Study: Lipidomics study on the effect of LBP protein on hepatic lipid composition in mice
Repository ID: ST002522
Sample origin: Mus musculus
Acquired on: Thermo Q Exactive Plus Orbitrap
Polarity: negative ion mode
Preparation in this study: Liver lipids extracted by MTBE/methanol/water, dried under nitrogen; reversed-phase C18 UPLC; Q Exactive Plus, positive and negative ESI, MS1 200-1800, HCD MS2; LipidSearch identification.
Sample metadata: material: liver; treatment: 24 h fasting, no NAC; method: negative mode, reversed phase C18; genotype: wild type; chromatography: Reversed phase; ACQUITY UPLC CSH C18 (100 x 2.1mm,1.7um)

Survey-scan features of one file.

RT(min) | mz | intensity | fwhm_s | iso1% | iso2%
12.74 | 808.6239 | 8.3e5 | 7 | 53 | 14
12.74 | 632.5990 | 7.5e5 | 7 | 57 | 17
12.74 | 830.6732 | 4.6e5 | 7 | - | -
12.74 | 720.6149 | 2.7e5 | 10 | - | -
12.74 | 722.6299 | 2.4e5 | 7 | - | -
12.74 | 773.6121 | 2.4e5 | 6 | 71 | -
12.74 | 723.6292 | 2.3e5 | 6 | 33 | -
12.74 | 760.5106 | 1.8e5 | 7 | - | -
12.74 | 786.6027 | 1.8e5 | 11 | - | -
12.74 | 790.5874 | 1.6e5 | 7 | - | -
12.74 | 787.6057 | 1.5e5 | 8 | - | -
12.74 | 777.5224 | 1.4e5 | 10 | 65 | -
12.74 | 248.9605 | 1.3e5 | 17 | - | -
12.74 | 755.5128 | 1.1e5 | 6 | - | -
12.74 | 1479.9537 | 1.0e5 | 19 | 96 | 55
12.74 | 761.5758 | 1.0e5 | 5 | - | -
12.74 | 801.5197 | 9.7e4 | 6 | - | -
12.76 | 674.5866 | 9.4e5 | 8 | 48 | 37
12.76 | 757.6245 | 6.5e5 | 7 | 45 | -
12.76 | 752.6030 | 5.5e5 | 8 | 54 | 16
12.76 | 798.5936 | 4.3e5 | 6 | 45 | 19
12.76 | 962.6862 | 2.2e5 | 8 | 63 | -
12.76 | 976.7385 | 2.2e5 | 8 | 76 | -
12.76 | 638.6095 | 2.2e5 | 6 | 40 | -
12.76 | 926.7835 | 2.1e5 | 7 | 73 | -
12.76 | 704.6007 | 1.9e5 | 6 | - | -
12.76 | 712.5249 | 1.9e5 | 7 | - | -
12.76 | 900.6675 | 1.1e5 | 7 | 78 | -
12.76 | 715.5238 | 1.1e5 | 6 | 59 | -
12.79 | 832.6217 | 6.4e5 | 7 | 58 | -
12.79 | 1031.7339 | 1.8e5 | 10 | 89 | -
12.79 | 316.9477 | 1.4e5 | 14 | - | -
12.79 | 1209.7315 | 9.5e4 | 21 | - | -
12.79 | 299.9189 | 9.2e4 | 23 | - | -
12.81 | 756.5914 | 1.2e6 | 8 | 43 | -
12.81 | 868.6890 | 2.7e5 | 6 | 61 | -
12.81 | 1057.7491 | 2.6e5 | 10 | 54 | 21
12.81 | 1019.7481 | 2.2e5 | 7 | - | -
12.81 | 734.4968 | 2.1e5 | 4 | - | -
12.81 | 730.5766 | 1.9e5 | 6 | - | -
12.81 | 686.5107 | 1.5e5 | 5 | 57 | -
12.81 | 751.5064 | 1.5e5 | 7 | - | -
12.81 | 900.7664 | 1.4e5 | 8 | 73 | -
12.81 | 1159.7201 | 1.1e5 | 18 | 50 | -
12.83 | 606.5840 | 7.4e5 | 7 | 53 | 14
12.83 | 1000.7384 | 4.6e5 | 8 | 63 | 41
12.83 | 764.5722 | 1.6e5 | 5 | - | -
12.83 | 1165.7652 | 1.5e5 | 17 | 54 | -
12.83 | 898.6889 | 1.3e5 | 12 | - | -
12.83 | 732.6168 | 1.2e5 | 12 | - | -
12.86 | 694.5948 | 3.2e5 | 8 | - | -
12.86 | 714.5077 | 1.1e5 | 5 | - | -
12.88 | 806.6076 | 8.8e5 | 8 | 61 | -
12.88 | 888.6712 | 3.7e5 | 11 | 57 | -
12.88 | 772.6113 | 2.0e5 | 8 | - | -
12.88 | 978.6481 | 1.8e5 | 7 | - | -
12.88 | 1063.6562 | 1.6e5 | 10 | 60 | -
12.88 | 942.6881 | 1.1e5 | 7 | - | -
12.90 | 910.6607 | 1.4e6 | 7 | 59 | 18
12.90 | 874.6995 | 1.3e6 | 7 | 58 | 16
12.90 | 832.6453 | 1.0e6 | 7 | 52 | 52
12.90 | 708.6156 | 5.9e5 | 15 | 49 | -
12.90 | 796.6658 | 3.3e5 | 7 | 48 | 15
12.90 | 527.4472 | 1.9e5 | 7 | - | -
12.90 | 956.6519 | 1.8e5 | 7 | 76 | 26
12.90 | 881.6840 | 1.6e5 | 7 | - | -
12.90 | 210.6684 | 1.6e5 | 5 | - | -
12.90 | 1044.7611 | 1.4e5 | 8 | 76 | -
12.92 | 726.6264 | 6.2e5 | 7 | - | -
12.92 | 915.6822 | 2.6e5 | 7 | 40 | -
12.92 | 714.6255 | 2.4e5 | 5 | 40 | 34
12.92 | 1131.7646 | 1.1e5 | 7 | - | -
12.95 | 717.6152 | 1.1e6 | 5 | 53 | 14
12.95 | 632.5990 | 7.9e5 | 7 | 36 | 12
12.95 | 1026.7541 | 5.7e5 | 8 | 70 | 25
12.95 | 682.5978 | 5.3e5 | 12 | 54 | -
12.95 | 1007.7326 | 4.7e5 | 10 | 59 | -
12.95 | 862.6546 | 3.7e5 | 7 | 67 | -
12.95 | 720.6152 | 2.7e5 | 5 | 69 | -
12.95 | 926.7830 | 1.9e5 | 5 | 55 | -
12.95 | 760.5107 | 1.9e5 | 4 | - | -
12.95 | 712.5251 | 1.8e5 | 5 | 53 | -
12.95 | 716.5970 | 1.5e5 | 5 | - | -
12.95 | 706.5978 | 1.4e5 | 7 | - | -
12.95 | 764.6401 | 1.2e5 | 5 | - | -
12.95 | 699.5900 | 9.1e4 | 11 | - | -
12.97 | 885.7072 | 1.1e6 | 7 | 64 | 19
12.97 | 265.1478 | 8.3e5 | 6 | 15 | -
12.97 | 1086.7300 | 8.3e5 | 6 | - | -
12.97 | 758.6070 | 7.0e5 | 8 | 53 | -
12.97 | 972.7368 | 4.0e5 | 6 | 61 | -
12.97 | 208.0645 | 3.8e5 | 7 | - | -
12.97 | 732.5898 | 2.8e5 | 8 | 55 | 22
12.97 | 1463.9581 | 8.9e4 | 22 | - | -
12.99 | 685.5439 | 1.7e6 | 7 | 41 | -
12.99 | 1033.7476 | 6.8e5 | 7 | 58 | -
12.99 | 684.5466 | 4.2e5 | 7 | - | -
12.99 | 221.1543 | 2.1e5 | 15 | - | -
12.99 | 243.1600 | 8.5e4 | 49 | - | -
13.02 | 891.7180 | 2.2e5 | 7 | - | -
13.02 | 973.6689 | 1.5e5 | 12 | 73 | 52
13.02 | 301.2261 | 1.3e5 | 18 | - | -
13.04 | 808.6224 | 4.4e5 | 10 | 50 | -
13.04 | 943.6539 | 2.3e5 | 14 | 70 | -
13.04 | 1007.6256 | 1.6e5 | 8 | 53 | -
13.06 | 215.1735 | 1.1e6 | 8 | - | -
13.06 | 214.9294 | 9.6e5 | 8 | 16 | -
13.06 | 849.6627 | 9.6e5 | 14 | 53 | 38
13.06 | 215.1802 | 5.0e5 | 8 | - | -
13.06 | 938.6896 | 4.2e5 | 10 | 83 | -
13.06 | 876.6833 | 3.5e5 | 14 | 54 | -
13.06 | 859.2302 | 2.9e5 | 10 | 143 | -
13.06 | 301.2189 | 2.8e5 | 8 | - | -
13.06 | 989.6468 | 2.4e5 | 12 | 56 | -
13.06 | 1004.6158 | 1.8e5 | 10 | 59 | -
13.06 | 201.1127 | 1.4e5 | 164 | - | -
13.06 | 902.6963 | 1.4e5 | 10 | 59 | -
13.06 | 1046.6264 | 1.4e5 | 15 | 62 | -
13.06 | 874.6310 | 1.2e5 | 8 | - | -
13.06 | 667.5506 | 1.0e5 | 7 | - | -
13.08 | 726.5603 | 1.5e6 | 10 | 52 | 16
13.08 | 711.5602 | 1.0e6 | 8 | 45 | 12
13.08 | 728.6413 | 8.8e5 | 7 | 54 | -
13.08 | 1742.3688 | 4.3e5 | 10 | 106 | 44
13.08 | 737.5770 | 4.1e5 | 8 | 62 | -
13.08 | 710.5636 | 2.9e5 | 7 | - | -
13.08 | 1076.7719 | 2.0e5 | 7 | 65 | -
13.08 | 782.6083 | 2.0e5 | 25 | 43 | -
13.08 | 377.2729 | 8.6e4 | 19 | - | -
13.08 | 805.6208 | 8.6e4 | 14 | - | -
13.11 | 712.6447 | 2.6e5 | 7 | - | -
13.13 | 872.6842 | 7.6e5 | 6 | 59 | -
13.15 | 995.6667 | 7.7e5 | 14 | 58 | 20
13.15 | 1052.7702 | 3.3e5 | 15 | 84 | 25
13.15 | 976.7377 | 2.3e5 | 6 | 66 | -
13.15 | 832.6641 | 1.6e5 | 14 | - | -
13.18 | 654.6047 | 9.3e5 | 7 | 49 | -
13.18 | 734.5926 | 7.1e5 | 5 | - | -
13.18 | 917.6516 | 2.0e5 | 11 | - | -
13.18 | 810.6390 | 1.5e5 | 5 | - | -
13.20 | 1063.6540 | 2.8e5 | 8 | - | -
13.22 | 736.6449 | 5.1e5 | 9 | 54 | -
13.22 | 724.6458 | 3.4e5 | 5 | - | -
13.22 | 800.6202 | 1.4e5 | 5 | - | -
13.22 | 213.1128 | 9.3e4 | 51 | - | -
13.25 | 731.6299 | 1.7e6 | 8 | 55 | -
13.25 | 791.5372 | 3.9e5 | 7 | - | -
13.25 | 722.6342 | 3.8e5 | 7 | - | -
13.25 | 784.6205 | 3.5e5 | 5 | - | -
13.25 | 718.6134 | 3.3e5 | 7 | - | -
13.25 | 1508.3135 | 2.8e5 | 5 | - | -
13.25 | 778.6573 | 2.1e5 | 5 | - | -
13.27 | 771.6399 | 1.7e6 | 6 | 43 | -
13.27 | 734.6298 | 6.2e5 | 8 | 69 | -
13.27 | 1302.2195 | 6.2e5 | 5 | 101 | -
13.27 | 914.6891 | 6.0e5 | 10 | 47 | -
13.27 | 940.7996 | 5.0e5 | 5 | - | -
13.27 | 728.5376 | 3.6e5 | 5 | - | -
13.27 | 787.5455 | 3.6e5 | 7 | - | -
13.27 | 720.6167 | 3.6e5 | 8 | - | -
13.29 | 216.9967 | 2.4e5 | 28 | - | -
13.31 | 301.2249 | 6.9e5 | 9 | - | -
13.33 | 1314.2259 | 1.5e6 | 5 | 93 | 51
13.33 | 1276.2073 | 3.4e5 | 5 | - | -
13.33 | 1020.7608 | 2.2e5 | 8 | - | -
13.35 | 708.6155 | 5.0e5 | 8 | - | -
13.35 | 1278.1802 | 4.5e5 | 5 | 73 | -
13.35 | 700.5267 | 3.6e5 | 4 | - | -
13.35 | 761.5266 | 3.3e5 | 6 | - | -
13.35 | 703.5244 | 2.5e5 | 9 | - | -
13.37 | 705.6148 | 1.1e6 | 10 | 66 | -
13.37 | 914.7817 | 3.4e5 | 6 | - | -
13.37 | 702.5237 | 2.4e5 | 8 | - | -
13.37 | 1188.7524 | 2.1e5 | 41 | - | -
13.39 | 718.6367 | 8.5e5 | 5 | 48 | -
13.39 | 992.6638 | 5.0e5 | 5 | 62 | -
13.39 | 696.6120 | 2.5e5 | 7 | - | -
13.39 | 214.1724 | 2.5e5 | 5 | - | -
13.39 | 214.1783 | 1.4e5 | 5 | - | -
13.42 | 846.6595 | 1.4e6 | 7 | 48 | 38
13.42 | 690.6052 | 1.3e5 | 16 | - | -
13.44 | 1028.7698 | 8.1e5 | 8 | 66 | 23
13.44 | 728.6403 | 4.0e5 | 6 | - | -
13.44 | 929.6934 | 3.9e5 | 8 | - | -
13.44 | 738.5080 | 1.7e5 | 55 | - | -
13.44 | 832.6637 | 1.6e5 | 22 | - | -
13.44 | 855.5951 | 1.5e5 | 47 | - | -
13.44 | 786.6281 | 1.4e5 | 8 | - | -
13.46 | 693.5526 | 2.0e5 | 7 | - | -
13.46 | 940.7985 | 1.8e5 | 6 | 80 | -
13.46 | 997.6823 | 1.5e5 | 7 | - | -
13.46 | 805.5791 | 1.4e5 | 53 | - | -
13.46 | 692.5292 | 1.2e5 | 7 | - | -
13.46 | 778.6570 | 1.2e5 | 8 | - | -
13.46 | 878.5914 | 1.2e5 | 53 | - | -
13.46 | 213.1128 | 9.0e4 | 54 | - | -
13.48 | 1032.7582 | 4.7e5 | 6 | 88 | 34
13.48 | 692.5632 | 3.4e5 | 6 | - | -
13.48 | 693.6946 | 2.6e5 | 10 | - | -
13.48 | 736.6437 | 2.2e5 | 8 | - | -
13.48 | 718.6139 | 1.7e5 | 6 | - | -
13.48 | 809.6035 | 1.7e5 | 7 | - | -
13.48 | 835.5328 | 1.3e5 | 25 | 54 | -
13.48 | 1331.2171 | 1.2e5 | 6 | - | -
13.48 | 792.5441 | 9.9e4 | 14 | - | -
13.48 | 1464.9630 | 9.6e4 | 14 | - | -
13.48 | 855.6862 | 8.5e4 | 7 | - | -
13.51 | 774.5272 | 1.7e5 | 7 | 65 | -
13.51 | 726.5395 | 1.6e5 | 10 | 58 | 102
13.51 | 729.5427 | 1.4e5 | 8 | - | -
13.51 | 763.6189 | 8.6e4 | 6 | - | -
13.55 | 791.5416 | 2.5e5 | 22 | - | -
13.55 | 828.5739 | 2.2e5 | 40 | 31 | -
13.55 | 826.6322 | 2.2e5 | 7 | 55 | -
13.55 | 742.5390 | 1.7e5 | 27 | - | -
13.55 | 852.5712 | 1.7e5 | 30 | - | -
13.55 | 1123.7815 | 1.4e5 | 6 | - | -
13.55 | 905.7324 | 1.1e5 | 7 | - | -
13.55 | 788.5207 | 1.1e5 | 17 | 66 | -
13.55 | 1010.6868 | 1.0e5 | 12 | - | -
13.58 | 941.6955 | 6.0e5 | 8 | 60 | 15
13.58 | 714.6075 | 2.5e5 | 7 | 42 | -
13.58 | 890.6974 | 1.1e5 | 7 | - | -
13.58 | 813.6835 | 1.0e5 | 8 | - | -
13.58 | 768.5467 | 9.3e4 | 48 | - | -
13.58 | 390.8701 | 9.0e4 | 54 | - | -
13.60 | 706.6366 | 9.1e5 | 7 | - | -
13.60 | 248.9610 | 5.2e5 | 10 | - | -
13.60 | 208.0645 | 4.1e5 | 8 | - | -
13.60 | 863.6765 | 3.6e5 | 7 | 56 | 47
13.60 | 367.9063 | 3.0e5 | 10 | 22 | -
13.60 | 235.9258 | 1.9e5 | 55 | - | -
13.60 | 361.1635 | 1.8e5 | 8 | - | -
13.60 | 378.9183 | 1.7e5 | 11 | - | -
13.60 | 206.9722 | 1.6e5 | 27 | - | -
13.60 | 242.9433 | 1.5e5 | 7 | - | -
13.60 | 377.2728 | 1.2e5 | 7 | - | -
13.60 | 242.1759 | 1.0e5 | 10 | - | -
13.60 | 266.1512 | 9.3e4 | 14 | - | -
13.60 | 387.1146 | 9.3e4 | 11 | - | -
13.62 | 1004.7708 | 3.1e5 | 7 | 70 | -
13.62 | 960.7440 | 2.1e5 | 8 | 76 | -
13.62 | 848.6773 | 2.0e5 | 8 | - | -
13.62 | 1059.7649 | 1.7e5 | 7 | 51 | -
13.62 | 885.5514 | 1.2e5 | 32 | 48 | -
13.62 | 1149.7955 | 1.1e5 | 5 | 66 | -
13.62 | 435.8938 | 9.6e4 | 15 | - | -
13.64 | 1009.7493 | 4.6e5 | 10 | 63 | 23
13.64 | 733.6462 | 3.6e5 | 7 | - | -
13.64 | 648.6303 | 3.1e5 | 5 | 39 | -
13.64 | 986.7599 | 1.5e5 | 10 | 85 | 30
13.64 | 793.5548 | 1.2e5 | 5 | - | -
13.64 | 730.5553 | 1.0e5 | 8 | - | -
13.67 | 762.6233 | 7.1e5 | 7 | 62 | 17
13.67 | 808.6137 | 6.7e5 | 6 | 64 | -
13.69 | 635.6182 | 2.0e5 | 6 | - | -
13.69 | 722.6305 | 1.6e5 | 7 | - | -
13.69 | 983.7321 | 9.7e4 | 10 | 53 | -
13.71 | 736.6078 | 1.1e6 | 7 | 40 | 12
13.71 | 782.5979 | 1.0e6 | 7 | 59 | 18
13.71 | 1028.7705 | 4.0e5 | 8 | 64 | -
13.71 | 870.7040 | 2.7e5 | 7 | - | -
13.71 | 622.6141 | 1.7e5 | 7 | - | -
13.71 | 924.7097 | 9.3e4 | 11 | 66 | -
13.71 | 704.5398 | 8.5e4 | 7 | - | -
13.74 | 738.6618 | 2.4e5 | 8 | 47 | -
13.74 | 283.1913 | 9.1e4 | 54 | - | -
13.76 | 806.5966 | 2.2e5 | 11 | - | -
13.76 | 811.6232 | 2.1e5 | 7 | 62 | -
13.76 | 745.6459 | 1.9e5 | 7 | - | -
13.76 | 780.5821 | 1.4e5 | 10 | - | -
13.78 | 723.6267 | 1.6e6 | 7 | - | -
13.78 | 820.6138 | 1.0e6 | 6 | 61 | -
13.78 | 774.6244 | 1.0e6 | 6 | 50 | 12
13.78 | 826.6245 | 7.0e5 | 7 | - | -
13.78 | 729.6374 | 6.9e5 | 7 | 51 | -
13.78 | 1054.7855 | 1.7e5 | 8 | 64 | 22
13.78 | 660.6311 | 1.4e5 | 6 | - | -
13.81 | 702.6179 | 1.3e6 | 6 | 45 | 33
13.81 | 780.6347 | 9.9e5 | 6 | - | -
13.81 | 666.6406 | 2.4e5 | 7 | - | -
13.81 | 784.6251 | 1.7e5 | 7 | - | -
13.81 | 751.6581 | 1.5e5 | 7 | - | -
13.83 | 1035.7651 | 2.5e5 | 11 | 67 | -
13.83 | 766.6564 | 9.9e4 | 14 | - | -
13.83 | 758.6376 | 8.7e4 | 16 | - | -
13.85 | 719.6305 | 1.1e6 | 10 | 56 | 14
13.85 | 1316.2414 | 1.1e6 | 7 | 122 | 53
13.85 | 722.6302 | 4.1e5 | 7 | - | -
13.85 | 716.5390 | 3.9e5 | 11 | - | -
13.85 | 680.2935 | 3.8e5 | 8 | - | -
13.85 | 928.7989 | 3.2e5 | 8 | 62 | -
13.85 | 717.5407 | 3.1e5 | 11 | 44 | -
13.85 | 1278.2218 | 2.4e5 | 4 | 77 | -
13.85 | 779.5369 | 2.4e5 | 12 | 54 | -
13.85 | 775.5416 | 1.7e5 | 8 | 62 | -
13.85 | 310.9308 | 1.3e5 | 8 | - | -
13.85 | 806.4983 | 1.2e5 | 11 | - | -
13.85 | 918.5493 | 8.9e4 | 27 | - | -
13.85 | 213.0764 | 8.9e4 | 8 | - | -
13.85 | 328.2363 | 8.5e4 | 51 | - | -
13.88 | 724.6468 | 4.1e5 | 7 | 52 | -
13.88 | 1306.2148 | 3.6e5 | 7 | 112 | 73
13.88 | 714.5415 | 3.5e5 | 12 | 44 | -
13.88 | 792.6024 | 2.5e5 | 12 | 63 | -
13.88 | 681.7306 | 2.2e5 | 6 | - | -
13.88 | 708.6142 | 2.0e5 | 7 | - | -
13.88 | 718.6462 | 1.6e5 | 10 | - | -
13.88 | 900.7707 | 1.5e5 | 10 | 55 | -
13.88 | 843.6861 | 1.4e5 | 7 | - | -
13.88 | 811.5334 | 1.3e5 | 46 | - | -
13.88 | 734.5388 | 1.2e5 | 10 | 59 | -
13.88 | 257.9388 | 9.3e4 | 53 | - | -
13.88 | 328.9034 | 8.5e4 | 15 | - | -
13.90 | 870.7039 | 6.8e5 | 6 | 47 | 15
13.92 | 786.6388 | 2.4e5 | 8 | 57 | -
13.92 | 769.5089 | 1.1e5 | 14 | - | -
13.94 | 890.6862 | 4.0e5 | 8 | 53 | 16
13.97 | 1046.7733 | 2.6e5 | 7 | 75 | 26
13.97 | 835.5335 | 1.2e5 | 22 | - | -
13.99 | 696.6076 | 5.7e5 | 7 | - | -
13.99 | 710.6312 | 4.6e5 | 12 | - | -
13.99 | 708.6444 | 2.8e5 | 7 | - | -
13.99 | 682.5921 | 2.3e5 | 14 | - | -
13.99 | 555.4785 | 2.2e5 | 7 | - | -
13.99 | 820.6135 | 1.5e5 | 6 | 68 | -
14.01 | 265.1478 | 8.1e5 | 10 | 11 | 4
14.01 | 1004.7703 | 5.4e5 | 7 | 70 | 30
14.01 | 208.0646 | 3.4e5 | 10 | - | -
14.01 | 683.5949 | 2.3e5 | 14 | - | -
14.01 | 916.7029 | 1.7e5 | 10 | 59 | -
14.01 | 659.5402 | 1.7e5 | 6 | - | -
14.01 | 311.2015 | 1.2e5 | 55 | - | -
14.01 | 221.1544 | 1.1e5 | 32 | - | -
14.01 | 1085.7789 | 9.7e4 | 8 | 73 | -
14.01 | 435.8937 | 9.1e4 | 17 | - | -
14.01 | 657.5796 | 9.1e4 | 13 | - | -
14.01 | 858.6784 | 8.8e4 | 17 | - | -
14.04 | 713.5754 | 1.1e6 | 7 | 41 | 11
14.04 | 779.5988 | 6.1e5 | 9 | 57 | 16
14.04 | 712.5788 | 2.4e5 | 7 | - | -
14.04 | 723.4878 | 1.2e5 | 7 | - | -
14.04 | 361.1633 | 1.0e5 | 13 | - | -
14.04 | 724.4919 | 9.8e4 | 6 | - | -
14.04 | 664.6259 | 8.8e4 | 7 | - | -
14.06 | 887.7230 | 9.6e5 | 7 | 57 | 19
14.06 | 955.7104 | 1.5e5 | 7 | 60 | -
14.08 | 1030.7860 | 2.9e5 | 10 | 67 | 27
14.10 | 739.5908 | 1.3e5 | 10 | 49 | -
14.10 | 806.5948 | 9.1e4 | 13 | - | -
14.13 | 708.6507 | 2.4e5 | 7 | 52 | -
14.15 | 678.6415 | 1.1e6 | 7 | 48 | -
14.15 | 724.6259 | 1.6e5 | 4 | - | -
14.15 | 1012.7729 | 1.2e5 | 11 | 64 | -
14.18 | 649.6333 | 2.7e5 | 7 | - | -
14.18 | 980.7716 | 1.6e5 | 7 | 58 | -
14.18 | 782.6102 | 1.6e5 | 6 | 58 | -
14.18 | 942.8154 | 1.3e5 | 7 | - | -
14.18 | 698.6478 | 1.2e5 | 6 | - | -
14.20 | 699.6255 | 4.6e5 | 7 | 41 | -
14.20 | 750.6234 | 4.4e5 | 7 | 51 | -
14.22 | 672.6086 | 7.5e5 | 7 | 44 | 39
14.22 | 652.6255 | 7.4e5 | 6 | 46 | 10
14.22 | 796.6137 | 4.8e5 | 7 | 60 | 20
14.22 | 642.5961 | 9.2e4 | 6 | - | -
14.25 | 710.6238 | 6.4e5 | 6 | - | -
14.25 | 1006.7841 | 9.4e4 | 8 | - | -
14.27 | 788.6414 | 3.1e5 | 14 | 48 | -
14.29 | 726.6613 | 5.6e5 | 5 | 51 | -
14.32 | 810.6189 | 1.2e6 | 14 | 28 | -
14.32 | 728.5550 | 3.7e5 | 14 | - | -
14.32 | 807.6224 | 1.6e5 | 12 | - | -
14.32 | 777.5446 | 1.4e5 | 12 | - | -
14.34 | 694.9707 | 5.9e5 | 8 | 41 | -
14.34 | 316.9476 | 5.5e5 | 11 | - | -
14.34 | 694.3176 | 4.6e5 | 7 | 34 | -
14.34 | 737.6449 | 4.5e5 | 12 | - | -
14.34 | 384.9354 | 4.5e5 | 11 | - | -
14.34 | 736.6471 | 4.2e5 | 8 | - | -
14.34 | 730.5564 | 4.0e5 | 12 | 69 | 31
14.34 | 738.6611 | 3.8e5 | 14 | 52 | -
14.34 | 943.8162 | 3.7e5 | 8 | - | -
14.34 | 793.5554 | 2.7e5 | 14 | 52 | -
14.34 | 724.6427 | 2.6e5 | 8 | - | -
14.34 | 722.6310 | 2.6e5 | 8 | 65 | -
14.34 | 780.6698 | 2.2e5 | 9 | - | -
14.34 | 861.5376 | 1.7e5 | 12 | - | -
14.34 | 310.9306 | 1.6e5 | 9 | - | -
14.34 | 332.9217 | 9.7e4 | 18 | - | -
14.34 | 396.8914 | 9.7e4 | 7 | - | -
14.34 | 221.1179 | 9.4e4 | 28 | - | -
14.36 | 1334.2458 | 5.2e5 | 8 | 92 | 73
14.36 | 1306.2530 | 4.4e5 | 7 | 77 | -
14.36 | 452.9228 | 3.6e5 | 11 | - | -
14.36 | 942.8151 | 3.0e5 | 12 | - | -
14.36 | 810.5295 | 2.9e5 | 56 | - | -
14.36 | 914.7828 | 2.3e5 | 9 | 87 | -
14.36 | 732.6619 | 2.2e5 | 12 | - | -
14.36 | 789.5610 | 2.0e5 | 8 | - | -
14.36 | 1011.7633 | 1.9e5 | 9 | - | -
